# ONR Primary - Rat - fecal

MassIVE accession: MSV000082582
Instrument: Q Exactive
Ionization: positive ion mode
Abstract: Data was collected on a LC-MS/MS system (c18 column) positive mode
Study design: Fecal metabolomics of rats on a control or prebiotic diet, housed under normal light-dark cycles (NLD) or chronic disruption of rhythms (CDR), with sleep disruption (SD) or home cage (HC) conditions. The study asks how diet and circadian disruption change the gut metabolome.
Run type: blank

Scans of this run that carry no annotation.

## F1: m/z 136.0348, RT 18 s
strong (>30%): 84.9598 113.0189 122.0192
medium (5-30%): 70.9421 76.9330 94.9000 97.0075 99.0030 102.9703 117.9593 136.0347
weak (<5%): 111.9681

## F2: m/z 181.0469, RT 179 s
strong (>30%): 116.9720 139.9883
medium (5-30%): 56.9653 72.9375 97.9913 98.9613 112.9667 116.0021 140.0683 140.9510 148.9614 171.9774

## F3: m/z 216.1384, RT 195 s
strong (>30%): 216.1385
medium (5-30%): 80.9480 151.9388 188.1069
weak (<5%): 82.9668 133.9268 157.0266

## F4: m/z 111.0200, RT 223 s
strong (>30%): 87.0041 88.0043 97.0097
medium (5-30%): 70.9422 70.9582 77.9990 88.9524 88.9686 89.0020 96.0093 98.0071

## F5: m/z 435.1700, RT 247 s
strong (>30%): 267.0580 435.1662
medium (5-30%): 71.0607 90.9766 125.9976 176.0535 230.9092 265.0429 308.0305 390.1079

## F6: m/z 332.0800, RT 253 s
strong (>30%): 168.0078 309.0689
medium (5-30%): 88.0758 208.9806 309.1046 310.0720 332.0846
weak (<5%): 86.0600 163.0180 193.1348 258.8639

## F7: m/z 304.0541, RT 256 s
strong (>30%): 115.0865 304.0545
medium (5-30%): 90.9768 197.9805

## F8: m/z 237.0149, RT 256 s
strong (>30%): 194.0090 237.0156
medium (5-30%): 58.9165 65.9730 165.9787

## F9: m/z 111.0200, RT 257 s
strong (>30%): 87.0041 88.0043 97.0095
medium (5-30%): 70.9421 70.9584 88.9688 89.0019 98.0069
weak (<5%): 72.9375 77.9993

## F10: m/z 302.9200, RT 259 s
strong (>30%): 88.0216 302.9168
medium (5-30%): 201.9418

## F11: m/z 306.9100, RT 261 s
strong (>30%): 88.0216 90.0173 306.9109
medium (5-30%): 89.0251 90.9767 203.9400 205.9360

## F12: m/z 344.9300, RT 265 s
strong (>30%): 88.0216 130.0321 201.9414 344.9280
medium (5-30%): 86.0060 86.0600 243.9522

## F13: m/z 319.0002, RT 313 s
strong (>30%): 88.0217 130.0322
medium (5-30%): 86.0060

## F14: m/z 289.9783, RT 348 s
strong (>30%): 119.9937 121.9894
medium (5-30%): 88.0220 90.0176 90.9770 120.9973
weak (<5%): 122.9935

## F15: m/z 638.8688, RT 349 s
strong (>30%): 88.0217
medium (5-30%): 90.0172 185.0347 298.2362 350.9004 352.8959
weak (<5%): 63.9205 83.9847 89.0244 466.1350

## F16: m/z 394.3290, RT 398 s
strong (>30%): 394.3278
medium (5-30%): 114.9208 151.9824 189.0578 224.8905 336.0718

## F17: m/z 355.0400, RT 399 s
strong (>30%): 57.0704 116.0528 172.1155
medium (5-30%): 59.9907 88.0219 355.0390

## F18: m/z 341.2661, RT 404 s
strong (>30%): 301.1405 341.2662

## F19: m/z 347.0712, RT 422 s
strong (>30%): 57.0704 116.0528 172.1154 227.0774
medium (5-30%): 59.9907 142.9835 184.8885 347.0730
weak (<5%): 204.0878

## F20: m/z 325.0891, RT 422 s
strong (>30%): 184.8885 233.9005 261.8948
medium (5-30%): 88.9291 107.1400 116.9722 237.1508 238.8784 243.8843 279.9064 299.1993
weak (<5%): 106.9044 112.0382

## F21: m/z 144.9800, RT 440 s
strong (>30%): 121.9661
medium (5-30%): 62.9294 103.9555
weak (<5%): 144.9821

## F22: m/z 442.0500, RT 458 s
strong (>30%): 116.0528 172.1154
medium (5-30%): 57.0704 59.9907 90.9767 401.0222
weak (<5%): 173.1189

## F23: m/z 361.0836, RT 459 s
strong (>30%): 57.0704 116.0528 172.1155
medium (5-30%): 59.9907
weak (<5%): 173.1189

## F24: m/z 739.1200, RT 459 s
strong (>30%): 116.0527 172.1155 401.0236
medium (5-30%): 57.0703 59.9907

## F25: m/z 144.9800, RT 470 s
strong (>30%): 121.9660
medium (5-30%): 62.9294 103.9554
weak (<5%): 144.9820

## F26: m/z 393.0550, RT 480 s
strong (>30%): 57.0703 116.0528 172.1154 351.3062
medium (5-30%): 59.9906 204.0874 350.3022 352.3097 393.0547
weak (<5%): 173.1185 188.9675

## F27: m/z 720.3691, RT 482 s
strong (>30%): 116.0527 172.1154 393.0553
medium (5-30%): 57.0703 59.9907 204.0875 350.3038

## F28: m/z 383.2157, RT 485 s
strong (>30%): 57.0703 116.0528 172.1154
medium (5-30%): 59.9907 173.1189 383.2153

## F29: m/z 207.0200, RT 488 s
strong (>30%): 115.9640
medium (5-30%): 116.9722 133.9745 165.9908 184.0014
weak (<5%): 156.9905

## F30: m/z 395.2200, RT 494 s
strong (>30%): 116.9719 158.9951 173.0109 174.9905 177.0059 189.0051 313.1676 331.1773 349.1876
medium (5-30%): 114.0093 116.9846 130.9997 142.9999 145.0155 157.0155 167.0356 181.0515 185.0113 187.0261 191.0209 195.0681 199.0251 203.0214 209.0854

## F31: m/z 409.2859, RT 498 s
strong (>30%): 128.0137 282.2789 409.2856
medium (5-30%): 83.9690

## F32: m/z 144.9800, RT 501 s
strong (>30%): 121.9661
medium (5-30%): 62.9294 103.9555 144.9820

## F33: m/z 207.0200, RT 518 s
strong (>30%): 115.9641
medium (5-30%): 133.9746 156.9909 165.9908 184.0016
weak (<5%): 116.9725

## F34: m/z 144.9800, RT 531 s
strong (>30%): 121.9661
medium (5-30%): 62.9294 103.9555 144.9821

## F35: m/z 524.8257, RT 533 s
strong (>30%): 184.8887 252.8762
medium (5-30%): 185.8892 320.8639 389.0168 515.4106
weak (<5%): 174.1767 177.8144

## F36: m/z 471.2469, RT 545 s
strong (>30%): 471.2472
medium (5-30%): 282.2786
weak (<5%): 57.0358 189.9753 209.7906

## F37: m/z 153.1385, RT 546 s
strong (>30%): 89.0020 98.0073 153.1386
medium (5-30%): 88.0042 90.0008 97.0098 99.0063 100.0142 101.0110 112.0178 117.9594 135.9704 140.9756
weak (<5%): 78.9992 79.9967 111.0203 115.9638

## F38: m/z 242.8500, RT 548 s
strong (>30%): 184.8893
medium (5-30%): 234.8602
weak (<5%): 56.9179

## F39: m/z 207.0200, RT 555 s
strong (>30%): 115.9640
medium (5-30%): 116.9723 133.9745 156.9906 165.9910 184.0013

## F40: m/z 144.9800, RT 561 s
strong (>30%): 121.9660
medium (5-30%): 62.9294 103.9555 144.9820
